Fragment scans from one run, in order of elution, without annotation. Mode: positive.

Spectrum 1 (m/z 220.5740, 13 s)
m/e | norm. int.
---: | ---:
105.0348 | 15
126.9733 | 19
144.9831 | 31
153.0088 | 16
154.9682 | 14
162.9941 | 100
163.9965 | 23
164.9929 | 30
190.9890 | 43
218.9838 | 46

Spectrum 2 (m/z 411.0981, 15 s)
m/e | norm. int.
---: | ---:
161.0299 | 30
185.0291 | 28
187.0434 | 34
197.0312 | 25
203.0484 | 25
245.0504 | 100
246.0532 | 23
263.0606 | 92
264.0608 | 20
305.0726 | 22

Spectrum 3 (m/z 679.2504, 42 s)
m/e | norm. int.
---: | ---:
337.1044 | 64
338.1086 | 9
339.1059 | 2
365.0557 | 2
365.1361 | 100
366.1391 | 26
367.1403 | 3

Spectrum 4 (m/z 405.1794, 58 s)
m/e | norm. int.
---: | ---:
181.0519 | 8
199.0647 | 32
217.0746 | 100
218.0766 | 8
227.0585 | 10
235.0862 | 41
245.0696 | 74
246.0735 | 6
263.0811 | 40
341.1632 | 5

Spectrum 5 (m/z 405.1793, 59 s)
m/e | norm. int.
---: | ---:
143.1077 | 5
181.0527 | 6
199.0642 | 30
217.0753 | 100
218.0770 | 9
227.0584 | 11
235.0851 | 36
245.0688 | 74
246.0719 | 7
263.0797 | 44

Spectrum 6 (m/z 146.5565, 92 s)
m/e | norm. int.
---: | ---:
77.0383 | 19
95.0497 | 28
105.0347 | 100
143.0372 | 10

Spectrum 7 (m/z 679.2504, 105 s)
m/e | norm. int.
---: | ---:
337.1044 | 50
338.1075 | 12
365.1355 | 100
366.1397 | 23
367.1402 | 3

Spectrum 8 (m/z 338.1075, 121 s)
m/e | norm. int.
---: | ---:
109.0528 | 5
213.0545 | 34
214.0579 | 4
215.0244 | 4
276.1025 | 4
304.0942 | 6
307.0844 | 3
322.1066 | 100
323.1102 | 17
338.1083 | 13

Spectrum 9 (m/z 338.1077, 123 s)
m/e | norm. int.
---: | ---:
109.0537 | 3
213.0531 | 23
214.0598 | 7
215.0217 | 4
289.0765 | 3
304.0970 | 6
307.0800 | 4
322.1078 | 100
323.1092 | 10
338.1046 | 10

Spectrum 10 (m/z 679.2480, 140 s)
m/e | norm. int.
---: | ---:
185.0794 | 3
337.1042 | 56
338.1077 | 11
365.1350 | 100
366.1395 | 17
367.1365 | 4

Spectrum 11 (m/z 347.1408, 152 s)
m/e | norm. int.
---: | ---:
125.0593 | 14
153.0544 | 66
154.0613 | 26
185.0800 | 100
186.0838 | 11
211.0747 | 64
212.0774 | 9
225.0899 | 11
251.1046 | 9
253.0840 | 10

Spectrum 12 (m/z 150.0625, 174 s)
m/e | norm. int.
---: | ---:
77.0391 | 22
95.0491 | 41
96.0504 | 4
105.0344 | 100
106.0381 | 15

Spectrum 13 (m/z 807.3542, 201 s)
m/e | norm. int.
---: | ---:
133.0641 | 16
177.0906 | 11
211.0747 | 7
277.1204 | 13
279.1367 | 98
280.1404 | 22
295.1314 | 19
297.1472 | 100
298.1508 | 21
313.1415 | 10

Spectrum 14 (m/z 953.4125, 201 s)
m/e | norm. int.
---: | ---:
133.0641 | 8
177.0901 | 8
191.1055 | 3
225.0900 | 2
253.1212 | 3
279.1367 | 67
280.1400 | 13
297.1472 | 100
298.1507 | 21
315.1581 | 10

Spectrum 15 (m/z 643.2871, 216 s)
m/e | norm. int.
---: | ---:
211.0745 | 100
212.0777 | 15
225.0901 | 12
251.1056 | 12
253.0850 | 39
269.1163 | 16
279.1371 | 22
293.1161 | 21
311.1267 | 83
312.1299 | 17

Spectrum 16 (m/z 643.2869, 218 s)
m/e | norm. int.
---: | ---:
211.0743 | 100
212.0777 | 16
225.0901 | 11
251.1056 | 12
253.0847 | 40
269.1161 | 16
279.1367 | 21
293.1157 | 20
311.1264 | 83
312.1299 | 18

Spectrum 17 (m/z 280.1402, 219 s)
m/e | norm. int.
---: | ---:
191.0844 | 19
211.0746 | 58
219.0790 | 52
220.0861 | 18
223.0744 | 49
233.0954 | 40
237.0897 | 100
238.0948 | 28
251.1041 | 25
261.1259 | 60

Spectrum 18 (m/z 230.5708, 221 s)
m/e | norm. int.
---: | ---:
77.0387 | 7
95.0486 | 13
105.0331 | 100
106.0368 | 10
149.0589 | 57
150.0624 | 10
160.9908 | 13
179.0009 | 28
197.0110 | 53
215.0214 | 82

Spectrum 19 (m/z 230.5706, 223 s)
m/e | norm. int.
---: | ---:
95.0491 | 12
105.0333 | 100
106.0366 | 8
149.0586 | 47
150.0625 | 8
160.9907 | 13
179.0005 | 26
197.0111 | 51
215.0215 | 76
216.0257 | 7

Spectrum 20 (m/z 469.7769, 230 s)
m/e | norm. int.
---: | ---:
89.0592 | 70
102.0689 | 23
131.0844 | 23
133.0853 | 100
144.0773 | 27
177.1107 | 39
233.0782 | 33
261.1092 | 37
467.2622 | 79
468.2519 | 25

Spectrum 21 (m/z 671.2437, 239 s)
m/e | norm. int.
---: | ---:
181.0486 | 55
499.1505 | 40
501.1671 | 49
517.1611 | 88
519.1750 | 100
520.1818 | 40
535.1732 | 91
581.1946 | 36
599.2026 | 58
617.2138 | 57

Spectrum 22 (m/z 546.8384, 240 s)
m/e | norm. int.
---: | ---:
87.0434 | 4
89.0593 | 20
102.0685 | 5
133.0851 | 27
177.1112 | 13
233.0776 | 17
335.0892 | 4
335.1805 | 3
337.1031 | 100
338.1071 | 23

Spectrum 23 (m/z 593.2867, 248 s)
m/e | norm. int.
---: | ---:
107.0492 | 11
252.0734 | 12
281.1556 | 17
290.0981 | 12
295.1310 | 100
296.1347 | 21
313.1403 | 27
337.1012 | 12
365.1330 | 42
365.1913 | 10

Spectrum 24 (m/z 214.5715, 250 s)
m/e | norm. int.
---: | ---:
105.0427 | 5
106.0348 | 6
107.0478 | 4
134.0187 | 5
143.0278 | 16
152.0307 | 100
161.0355 | 30
165.0378 | 20
172.0454 | 12
211.0767 | 4

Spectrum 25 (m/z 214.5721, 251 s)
m/e | norm. int.
---: | ---:
105.0334 | 12
106.0375 | 13
143.0260 | 22
150.0641 | 9
152.0302 | 100
161.0345 | 18
163.0386 | 6
165.0365 | 34
172.0481 | 13
211.0762 | 8

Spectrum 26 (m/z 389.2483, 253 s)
m/e | norm. int.
---: | ---:
125.0949 | 3
211.0768 | 3
217.0794 | 3
235.0891 | 5
237.0884 | 8
295.1299 | 4
296.1329 | 3
297.1119 | 4
333.1702 | 3
389.2491 | 100

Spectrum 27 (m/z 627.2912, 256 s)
m/e | norm. int.
---: | ---:
149.0590 | 24
167.0697 | 24
177.0538 | 29
181.0487 | 35
181.0856 | 22
191.0692 | 57
209.0794 | 100
277.1204 | 22
555.2478 | 20
624.0284 | 50

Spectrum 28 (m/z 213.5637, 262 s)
m/e | norm. int.
---: | ---:
77.0389 | 13
95.0491 | 14
105.0334 | 100
106.0360 | 20
149.0593 | 27
152.0304 | 70
152.0590 | 8
161.0352 | 20
183.0798 | 7
184.0448 | 20

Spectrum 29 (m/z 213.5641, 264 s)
m/e | norm. int.
---: | ---:
77.0394 | 16
95.0496 | 20
105.0334 | 100
106.0391 | 27
149.0582 | 42
150.0634 | 16
151.0636 | 10
152.0321 | 40
161.0361 | 11
184.0454 | 14

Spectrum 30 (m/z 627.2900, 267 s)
m/e | norm. int.
---: | ---:
107.0480 | 12
277.1215 | 19
487.1868 | 14
501.2059 | 14
555.2495 | 24
571.2464 | 16
573.2585 | 26
589.2520 | 20
624.0306 | 100
625.0323 | 14

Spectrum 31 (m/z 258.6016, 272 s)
m/e | norm. int.
---: | ---:
95.0488 | 6
105.0330 | 100
106.0363 | 8
160.9901 | 11
163.0743 | 29
164.0773 | 6
179.0010 | 21
197.0108 | 40
215.0213 | 65
216.0245 | 5

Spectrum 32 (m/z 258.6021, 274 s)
m/e | norm. int.
---: | ---:
95.0486 | 4
105.0330 | 100
106.0357 | 12
160.9904 | 7
163.0746 | 38
164.0786 | 6
178.9999 | 18
197.0105 | 29
215.0214 | 47
216.0241 | 7

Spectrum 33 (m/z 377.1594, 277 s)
m/e | norm. int.
---: | ---:
105.0328 | 20
179.0002 | 20
191.0584 | 11
197.0108 | 39
197.0816 | 24
206.0868 | 12
215.0213 | 68
258.0999 | 100
295.0833 | 48
313.0940 | 26

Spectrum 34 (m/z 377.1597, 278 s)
m/e | norm. int.
---: | ---:
105.0332 | 24
145.0689 | 11
179.0002 | 21
197.0109 | 47
197.0822 | 26
206.0877 | 15
215.0211 | 73
258.0998 | 100
295.0836 | 50
313.0937 | 30

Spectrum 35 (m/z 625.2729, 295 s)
m/e | norm. int.
---: | ---:
393.9666 | 3
455.9835 | 2
475.9909 | 3
477.9846 | 5
540.0010 | 11
558.0119 | 4
571.2443 | 5
589.2543 | 2
622.0243 | 100
623.0274 | 24

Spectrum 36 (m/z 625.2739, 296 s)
m/e | norm. int.
---: | ---:
393.9666 | 3
475.9896 | 3
477.9849 | 5
487.1862 | 4
540.0013 | 13
558.0116 | 5
571.2444 | 5
589.2546 | 3
622.0240 | 100
623.0264 | 25

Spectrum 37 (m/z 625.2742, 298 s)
m/e | norm. int.
---: | ---:
393.9676 | 3
415.9709 | 2
455.9838 | 3
475.9902 | 3
477.9858 | 5
540.0017 | 13
541.0062 | 2
558.0134 | 4
622.0239 | 100
623.0266 | 27

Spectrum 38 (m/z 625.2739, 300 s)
m/e | norm. int.
---: | ---:
393.9675 | 3
455.9841 | 2
475.9895 | 3
477.9849 | 4
540.0016 | 12
558.0124 | 4
571.2432 | 3
589.2521 | 3
622.0237 | 100
623.0267 | 26

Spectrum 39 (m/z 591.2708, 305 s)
m/e | norm. int.
---: | ---:
211.0740 | 17
237.0899 | 29
336.1313 | 16
337.1024 | 30
414.1796 | 18
503.2171 | 19
547.2386 | 16
573.2575 | 21
589.2376 | 100
591.2707 | 20

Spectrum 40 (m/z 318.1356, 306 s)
m/e | norm. int.
---: | ---:
105.0335 | 41
106.0367 | 17
133.0652 | 9
149.0587 | 100
150.0627 | 49
152.0307 | 23
185.0536 | 36
194.0573 | 10
197.1137 | 11
211.0748 | 41

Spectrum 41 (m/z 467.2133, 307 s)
m/e | norm. int.
---: | ---:
105.0322 | 12
149.0212 | 21
149.0588 | 100
150.0623 | 12
185.0534 | 13
233.0755 | 17
316.1171 | 24
318.1367 | 12
381.0913 | 14
465.2436 | 14

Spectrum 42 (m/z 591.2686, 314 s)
m/e | norm. int.
---: | ---:
223.0735 | 100
225.0882 | 65
239.0687 | 80
241.0846 | 75
249.0889 | 84
277.1194 | 53
279.1360 | 60
293.1155 | 65
501.2015 | 74
503.2176 | 82

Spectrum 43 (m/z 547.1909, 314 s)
m/e | norm. int.
---: | ---:
190.0633 | 11
223.0753 | 11
233.0751 | 14
325.1434 | 15
335.1755 | 13
337.1027 | 100
338.1022 | 14
505.1848 | 64
506.1853 | 17
545.3392 | 19

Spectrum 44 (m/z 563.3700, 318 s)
m/e | norm. int.
---: | ---:
125.0960 | 2
227.1261 | 8
245.1367 | 2
323.1822 | 3
373.1832 | 2
397.2220 | 2
415.2244 | 2
561.2513 | 2
561.3334 | 12
563.3705 | 100

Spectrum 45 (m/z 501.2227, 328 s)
m/e | norm. int.
---: | ---:
167.0690 | 41
191.0686 | 67
192.0764 | 95
261.1066 | 92
265.1202 | 78
293.1132 | 100
409.1747 | 38
441.2045 | 82
442.2073 | 38
473.1910 | 41

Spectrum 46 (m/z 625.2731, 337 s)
m/e | norm. int.
---: | ---:
393.9660 | 3
455.9832 | 3
475.9894 | 3
477.9850 | 5
540.0016 | 12
541.0034 | 2
558.0123 | 4
622.0232 | 100
622.4151 | 2
623.0261 | 25

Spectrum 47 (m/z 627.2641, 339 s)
m/e | norm. int.
---: | ---:
213.1119 | 15
227.1241 | 20
439.1605 | 26
453.1723 | 23
457.1694 | 16
575.2754 | 31
589.2516 | 17
624.0264 | 100
625.0314 | 21
627.2638 | 60

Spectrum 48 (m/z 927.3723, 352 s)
m/e | norm. int.
---: | ---:
365.2080 | 4
747.3613 | 4
748.3658 | 5
807.3296 | 7
808.3325 | 4
867.3524 | 22
868.3589 | 11
869.3660 | 5
888.4109 | 4
927.3736 | 100

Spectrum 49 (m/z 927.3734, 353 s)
m/e | norm. int.
---: | ---:
425.2236 | 3
747.3520 | 4
807.3333 | 6
808.3424 | 3
852.3893 | 3
867.3542 | 24
868.3580 | 12
869.3911 | 4
870.4032 | 3
927.3744 | 100

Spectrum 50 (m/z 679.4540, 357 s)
m/e | norm. int.
---: | ---:
335.2171 | 5
337.1016 | 24
338.1047 | 8
363.1175 | 5
365.1335 | 55
365.2245 | 7
366.1372 | 17
367.2037 | 12
677.4346 | 4
679.4548 | 100

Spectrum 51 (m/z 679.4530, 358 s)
m/e | norm. int.
---: | ---:
337.1024 | 58
338.1060 | 13
365.1333 | 100
365.1892 | 7
365.2278 | 10
366.1363 | 28
367.2055 | 8
677.3007 | 4
677.4346 | 4
679.4526 | 63

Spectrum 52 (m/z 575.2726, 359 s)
m/e | norm. int.
---: | ---:
125.0953 | 4
189.1102 | 6
223.0755 | 5
227.1259 | 8
261.1073 | 55
262.1103 | 9
311.1261 | 5
337.1021 | 100
338.1041 | 21
575.2757 | 5

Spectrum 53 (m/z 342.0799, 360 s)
m/e | norm. int.
---: | ---:
95.0478 | 7
105.0329 | 100
149.0589 | 62
150.9827 | 19
163.0741 | 17
168.9936 | 7
195.0089 | 11
212.9824 | 17
238.9981 | 23
283.0242 | 23

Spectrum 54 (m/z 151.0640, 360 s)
m/e | norm. int.
---: | ---:
77.0387 | 27
78.0418 | 3
95.0485 | 33
96.0517 | 5
105.0342 | 100
106.0373 | 17
149.0585 | 19

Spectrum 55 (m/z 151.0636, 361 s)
m/e | norm. int.
---: | ---:
77.0387 | 28
78.0419 | 3
95.0485 | 35
96.0520 | 5
105.0344 | 100
106.0375 | 17
149.0586 | 17

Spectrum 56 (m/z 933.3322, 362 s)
m/e | norm. int.
---: | ---:
469.0433 | 9
619.2194 | 100
620.2224 | 36
621.2216 | 11
622.2242 | 2
637.2299 | 12
638.2341 | 4

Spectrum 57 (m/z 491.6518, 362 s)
m/e | norm. int.
---: | ---:
105.0328 | 42
149.0585 | 65
215.0210 | 12
285.0625 | 10
334.0938 | 100
335.0966 | 13
371.0774 | 13
389.0878 | 9
475.1030 | 30
476.1057 | 8

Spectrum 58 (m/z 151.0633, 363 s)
m/e | norm. int.
---: | ---:
77.0386 | 25
78.0419 | 3
95.0485 | 34
96.0519 | 4
105.0342 | 100
106.0373 | 17
149.0584 | 17

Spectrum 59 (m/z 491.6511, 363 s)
m/e | norm. int.
---: | ---:
105.0327 | 44
149.0584 | 66
215.0207 | 12
285.0623 | 10
334.0936 | 100
335.0964 | 13
371.0773 | 13
389.0871 | 10
475.1026 | 30
476.1060 | 8

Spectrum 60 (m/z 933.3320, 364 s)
m/e | norm. int.
---: | ---:
469.0424 | 9
619.2193 | 100
620.2221 | 36
621.2205 | 11
622.2202 | 2
637.2297 | 12
638.2331 | 4

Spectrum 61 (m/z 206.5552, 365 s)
m/e | norm. int.
---: | ---:
77.0377 | 18
95.0481 | 11
105.0336 | 100
106.0376 | 8
150.9825 | 7
160.9881 | 9
165.9921 | 5
168.9920 | 5
179.0000 | 35
197.0106 | 45

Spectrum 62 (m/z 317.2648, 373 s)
m/e | norm. int.
---: | ---:
81.0695 | 4
95.0849 | 5
97.1006 | 3
105.0323 | 36
106.0361 | 3
107.0850 | 2
109.0994 | 4
133.0996 | 2
149.0583 | 100
150.0619 | 11

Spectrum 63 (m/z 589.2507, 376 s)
m/e | norm. int.
---: | ---:
211.0731 | 39
223.0739 | 56
239.0689 | 54
249.0895 | 36
265.0827 | 34
279.1346 | 39
293.1153 | 56
311.1245 | 50
575.2745 | 100
589.2526 | 58

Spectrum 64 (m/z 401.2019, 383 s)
m/e | norm. int.
---: | ---:
105.0328 | 20
149.0568 | 37
163.0751 | 8
197.0127 | 12
215.0201 | 9
289.0771 | 8
329.1966 | 9
345.1417 | 41
399.3053 | 20
401.2037 | 100

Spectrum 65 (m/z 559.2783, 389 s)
m/e | norm. int.
---: | ---:
123.0432 | 33
149.0579 | 25
187.1105 | 38
262.1311 | 28
263.1398 | 27
279.1336 | 26
395.1971 | 60
409.2134 | 29
449.2412 | 32
559.2772 | 100

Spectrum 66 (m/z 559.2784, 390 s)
m/e | norm. int.
---: | ---:
107.0475 | 29
123.0424 | 44
187.1100 | 36
261.1201 | 27
262.1312 | 33
263.1404 | 27
279.1356 | 34
395.1975 | 68
409.2109 | 36
559.2804 | 100

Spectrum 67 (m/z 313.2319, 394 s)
m/e | norm. int.
---: | ---:
105.0326 | 37
149.0582 | 100
150.0615 | 6
313.2316 | 13

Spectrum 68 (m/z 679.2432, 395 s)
m/e | norm. int.
---: | ---:
335.1859 | 3
337.1010 | 100
338.1042 | 20
339.1065 | 2
353.1982 | 3
365.1320 | 64
366.1348 | 14

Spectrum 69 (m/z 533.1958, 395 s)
m/e | norm. int.
---: | ---:
105.0323 | 93
163.0737 | 71
164.0772 | 9
215.0199 | 12
362.1237 | 81
363.1266 | 9
399.1075 | 11
503.1321 | 100
504.1363 | 32
521.1420 | 11

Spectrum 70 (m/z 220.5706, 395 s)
m/e | norm. int.
---: | ---:
77.0389 | 13
95.0478 | 14
105.0331 | 100
150.9821 | 27
160.9897 | 13
168.9926 | 18
178.9997 | 47
187.0044 | 7
197.0097 | 68
215.0211 | 98

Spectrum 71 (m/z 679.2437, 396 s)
m/e | norm. int.
---: | ---:
335.1853 | 3
337.1010 | 100
338.1042 | 19
339.1061 | 2
353.1963 | 3
365.1322 | 63
366.1352 | 15

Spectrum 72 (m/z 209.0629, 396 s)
m/e | norm. int.
---: | ---:
77.0385 | 9
95.0491 | 20
105.0333 | 100
106.0337 | 5
116.9994 | 6
149.0567 | 26
160.9894 | 10
178.9986 | 21
197.0099 | 31

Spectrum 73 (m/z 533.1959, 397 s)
m/e | norm. int.
---: | ---:
105.0326 | 100
163.0733 | 77
164.0777 | 9
197.0101 | 9
215.0196 | 14
362.1237 | 70
399.1059 | 10
503.1322 | 97
504.1350 | 30
521.1432 | 12

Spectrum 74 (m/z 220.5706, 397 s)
m/e | norm. int.
---: | ---:
77.0386 | 10
95.0483 | 21
105.0323 | 71
150.9828 | 21
160.9899 | 15
168.9925 | 14
178.9996 | 39
197.0101 | 67
215.0207 | 100
216.0249 | 8

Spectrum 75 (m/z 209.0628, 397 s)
m/e | norm. int.
---: | ---:
77.0389 | 14
95.0487 | 28
105.0334 | 100
149.0592 | 40
150.0645 | 5
179.0002 | 11
197.0109 | 33

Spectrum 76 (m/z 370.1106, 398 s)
m/e | norm. int.
---: | ---:
93.0676 | 6
105.0322 | 100
106.0349 | 10
150.9835 | 17
163.0740 | 35
164.0771 | 6
168.9937 | 6
209.0265 | 15
235.0025 | 8
253.0111 | 21

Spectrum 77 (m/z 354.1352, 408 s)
m/e | norm. int.
---: | ---:
91.0526 | 3
95.0495 | 5
105.0325 | 100
106.0377 | 6
163.0727 | 37
199.0424 | 9
201.0382 | 3
281.0996 | 3
303.0618 | 4

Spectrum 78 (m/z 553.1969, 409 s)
m/e | norm. int.
---: | ---:
105.0334 | 4
106.0485 | 4
149.0577 | 4
163.0731 | 6
227.1265 | 2
333.0904 | 24
334.0941 | 6
431.1604 | 16
432.1671 | 4
553.1978 | 100

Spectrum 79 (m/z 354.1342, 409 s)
m/e | norm. int.
---: | ---:
91.0511 | 5
99.0801 | 4
105.0324 | 100
106.0361 | 12
163.0735 | 45
164.0811 | 4
199.0443 | 5
279.1071 | 3
303.0663 | 6

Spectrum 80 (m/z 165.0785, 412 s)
m/e | norm. int.
---: | ---:
77.0380 | 19
78.0406 | 3
95.0482 | 36
96.0509 | 5
105.0342 | 100
106.0374 | 14

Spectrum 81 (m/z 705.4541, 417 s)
m/e | norm. int.
---: | ---:
89.0616 | 47
121.0669 | 31
133.0883 | 100
144.0800 | 24
177.1155 | 52
247.2100 | 61
291.2367 | 45
702.4272 | 69
702.9290 | 54
703.4327 | 26

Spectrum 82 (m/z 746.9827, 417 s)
m/e | norm. int.
---: | ---:
89.0615 | 49
121.0671 | 20
124.0830 | 18
133.0882 | 100
144.0798 | 27
166.0941 | 25
177.1154 | 57
247.2099 | 57
291.2370 | 47
451.2392 | 22

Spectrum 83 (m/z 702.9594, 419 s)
m/e | norm. int.
---: | ---:
89.0622 | 59
121.0678 | 30
133.0893 | 100
144.0808 | 25
166.0945 | 24
177.1164 | 50
247.2121 | 63
291.2392 | 50
407.2135 | 20
451.2406 | 23

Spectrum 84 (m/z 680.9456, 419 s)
m/e | norm. int.
---: | ---:
89.0619 | 58
121.0677 | 36
133.0893 | 100
144.0805 | 32
165.0950 | 22
166.0948 | 25
177.1165 | 52
247.2118 | 68
291.2391 | 49
365.1449 | 33

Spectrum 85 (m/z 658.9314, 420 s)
m/e | norm. int.
---: | ---:
89.0621 | 50
121.0677 | 40
133.0890 | 100
144.0808 | 31
165.0953 | 21
166.0951 | 25
177.1164 | 55
247.2115 | 67
291.2378 | 41
451.2404 | 26

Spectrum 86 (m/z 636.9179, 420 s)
m/e | norm. int.
---: | ---:
89.0620 | 58
121.0675 | 40
133.0891 | 100
144.0804 | 32
147.0837 | 23
177.1163 | 50
247.2116 | 64
291.2384 | 45
407.2131 | 23
451.2401 | 25

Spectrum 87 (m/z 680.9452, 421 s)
m/e | norm. int.
---: | ---:
89.0621 | 52
121.0677 | 32
133.0892 | 100
144.0805 | 32
177.1166 | 47
247.2118 | 65
291.2385 | 49
337.1132 | 39
365.1453 | 87
451.2422 | 26

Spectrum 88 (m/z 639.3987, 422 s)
m/e | norm. int.
---: | ---:
89.0614 | 7
121.0674 | 5
133.0883 | 10
177.1150 | 5
247.2094 | 6
291.2377 | 4
636.3870 | 14
636.8887 | 8
637.3884 | 5
639.3953 | 100

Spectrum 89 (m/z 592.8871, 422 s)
m/e | norm. int.
---: | ---:
89.0616 | 51
121.0666 | 48
133.0888 | 100
144.0792 | 25
147.0832 | 24
177.1155 | 44
247.2106 | 64
291.2373 | 36
295.1388 | 33
451.2391 | 23

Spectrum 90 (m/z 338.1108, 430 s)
m/e | norm. int.
---: | ---:
81.0730 | 17
105.0349 | 31
215.0248 | 17
251.0810 | 25
318.2065 | 15
338.1109 | 100

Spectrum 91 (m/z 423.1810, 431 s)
m/e | norm. int.
---: | ---:
105.0357 | 4
180.9886 | 3
301.1440 | 36
302.1479 | 7
353.1997 | 3
371.2150 | 10
372.2127 | 3
420.2837 | 21
421.2881 | 5
423.1813 | 100

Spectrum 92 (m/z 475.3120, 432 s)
m/e | norm. int.
---: | ---:
85.1017 | 3
89.0603 | 6
133.0877 | 11
177.1138 | 3
277.0991 | 3
472.3021 | 31
472.8048 | 18
473.3481 | 75
473.8091 | 3
475.3100 | 100

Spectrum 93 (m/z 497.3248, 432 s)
m/e | norm. int.
---: | ---:
89.0616 | 7
133.0880 | 8
144.0766 | 2
177.1151 | 3
241.2197 | 4
277.0957 | 2
494.3158 | 21
494.8192 | 18
495.3133 | 8
497.3234 | 100

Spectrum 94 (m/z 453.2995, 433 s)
m/e | norm. int.
---: | ---:
89.0608 | 14
133.0868 | 15
177.1147 | 9
207.0572 | 5
251.0792 | 5
277.1014 | 6
450.2893 | 62
450.7913 | 43
451.2918 | 15
453.2969 | 100

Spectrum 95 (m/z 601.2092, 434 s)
m/e | norm. int.
---: | ---:
89.0603 | 3
133.0863 | 3
233.0805 | 21
234.0847 | 2
261.1122 | 2
381.0981 | 24
382.1013 | 5
479.1713 | 15
480.1752 | 4
601.2095 | 100

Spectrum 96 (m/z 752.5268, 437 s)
m/e | norm. int.
---: | ---:
751.5238 | 100
752.5273 | 38

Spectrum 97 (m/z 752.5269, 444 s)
m/e | norm. int.
---: | ---:
751.5237 | 100
752.5275 | 39

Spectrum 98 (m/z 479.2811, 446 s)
m/e | norm. int.
---: | ---:
89.0608 | 7
133.0874 | 11
137.0009 | 49
191.0121 | 15
200.9973 | 10
219.0067 | 100
220.0107 | 7
237.0174 | 11
275.0695 | 7
293.0808 | 10

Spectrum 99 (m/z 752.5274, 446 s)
m/e | norm. int.
---: | ---:
751.5236 | 100
752.5271 | 38

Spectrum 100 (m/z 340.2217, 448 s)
m/e | norm. int.
---: | ---:
105.0347 | 42
163.0307 | 12
163.0770 | 38
207.0563 | 25
233.0724 | 16
251.0827 | 25
277.0973 | 23
298.2777 | 17
318.2102 | 14
340.2218 | 100

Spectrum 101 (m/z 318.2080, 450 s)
m/e | norm. int.
---: | ---:
105.0340 | 17
149.0613 | 50
150.0638 | 36
161.0663 | 17
183.0796 | 15
207.0548 | 32
233.0725 | 25
251.0820 | 41
277.0996 | 25
318.2085 | 100

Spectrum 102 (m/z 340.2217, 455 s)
m/e | norm. int.
---: | ---:
105.0344 | 57
161.0673 | 9
163.0774 | 45
181.0408 | 11
207.0551 | 22
233.0714 | 20
251.0811 | 33
277.0963 | 26
318.2066 | 12
340.2227 | 100

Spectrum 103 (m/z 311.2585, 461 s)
m/e | norm. int.
---: | ---:
95.0483 | 3
105.0346 | 39
149.0609 | 100
311.2610 | 32

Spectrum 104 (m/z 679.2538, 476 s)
m/e | norm. int.
---: | ---:
184.0746 | 4
337.1065 | 48
338.1087 | 9
365.1378 | 100
366.1424 | 24
367.1402 | 2
677.4854 | 59

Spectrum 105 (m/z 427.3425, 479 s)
m/e | norm. int.
---: | ---:
105.0705 | 3
133.1033 | 3
135.1182 | 3
147.1149 | 3
311.2949 | 7
381.3164 | 17
382.3198 | 7
425.3250 | 3
425.3578 | 3
427.3394 | 100

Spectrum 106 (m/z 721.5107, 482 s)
m/e | norm. int.
---: | ---:
133.0874 | 3
177.1130 | 2
184.0751 | 13
337.1052 | 2
339.2901 | 2
577.5260 | 5
578.5269 | 4
718.4853 | 2
719.4250 | 3
721.5115 | 100

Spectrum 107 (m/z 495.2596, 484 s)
m/e | norm. int.
---: | ---:
89.0611 | 3
95.0874 | 2
133.0846 | 3
283.1784 | 5
383.1338 | 9
439.1955 | 36
440.1964 | 6
493.2520 | 4
493.3327 | 75
495.2590 | 100

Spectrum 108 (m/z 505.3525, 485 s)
m/e | norm. int.
---: | ---:
186.0883 | 1
337.1589 | 2
338.1717 | 1
501.3797 | 2
502.3813 | 33
503.3344 | 4
503.3849 | 14
505.3524 | 100

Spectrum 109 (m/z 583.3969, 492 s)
m/e | norm. int.
---: | ---:
180.9902 | 3
227.1291 | 2
262.9967 | 3
337.1034 | 2
447.2984 | 3
483.3730 | 3
558.0222 | 2
580.4074 | 3
581.3806 | 3
583.3983 | 100

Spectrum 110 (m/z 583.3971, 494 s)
m/e | norm. int.
---: | ---:
152.9952 | 15
162.9804 | 12
180.9904 | 63
235.0012 | 45
236.0038 | 16
244.9865 | 24
262.9964 | 100
263.9997 | 48
265.0008 | 16
583.3960 | 40

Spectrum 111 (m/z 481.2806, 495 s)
m/e | norm. int.
---: | ---:
425.2175 | 11
463.3228 | 3
479.3391 | 7
481.2774 | 100

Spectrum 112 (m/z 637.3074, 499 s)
m/e | norm. int.
---: | ---:
147.1177 | 11
337.0255 | 32
393.0882 | 43
394.0909 | 8
525.1813 | 34
526.1855 | 10
581.2446 | 100
582.2482 | 34
583.2509 | 8
637.3076 | 41

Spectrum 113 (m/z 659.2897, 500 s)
m/e | norm. int.
---: | ---:
337.1069 | 5
365.1388 | 2
583.2470 | 5
657.3282 | 2
657.3958 | 3
657.4570 | 17
659.2923 | 100

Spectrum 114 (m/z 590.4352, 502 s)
m/e | norm. int.
---: | ---:
117.0903 | 35
143.0354 | 43
189.0413 | 22
227.0938 | 26
245.1011 | 32
323.1442 | 25
379.2093 | 100
397.2218 | 74
533.2514 | 23
587.4018 | 30

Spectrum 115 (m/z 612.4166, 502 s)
m/e | norm. int.
---: | ---:
175.1340 | 3
179.0692 | 3
180.9904 | 3
269.1402 | 4
283.2663 | 4
315.0982 | 6
561.2457 | 3
609.3329 | 3
609.4120 | 4
612.4170 | 100

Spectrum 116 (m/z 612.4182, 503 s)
m/e | norm. int.
---: | ---:
117.0915 | 3
179.0685 | 3
180.9889 | 3
259.0365 | 3
269.1396 | 3
283.2656 | 2
315.1003 | 5
447.2934 | 3
610.3236 | 2
612.4168 | 100

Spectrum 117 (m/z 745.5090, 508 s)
m/e | norm. int.
---: | ---:
184.0737 | 31
185.0782 | 1
309.2785 | 2
310.2848 | 4
311.2878 | 2
337.1028 | 2
385.2748 | 6
603.5358 | 7
604.5349 | 2
745.5096 | 100

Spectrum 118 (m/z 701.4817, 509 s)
m/e | norm. int.
---: | ---:
95.0865 | 1
117.0918 | 1
184.0742 | 14
309.2799 | 1
310.2845 | 2
311.2630 | 1
337.1071 | 1
337.2749 | 1
365.1378 | 2
701.4829 | 100

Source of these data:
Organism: Homo sapiens
Acquired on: maXis
Preparation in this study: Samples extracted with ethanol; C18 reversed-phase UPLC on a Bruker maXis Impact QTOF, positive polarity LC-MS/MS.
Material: oral cavity swab
Method: C18 RP-UPLC maXis Impact positive mode
Clinical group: healthy late preterm infant
Tags: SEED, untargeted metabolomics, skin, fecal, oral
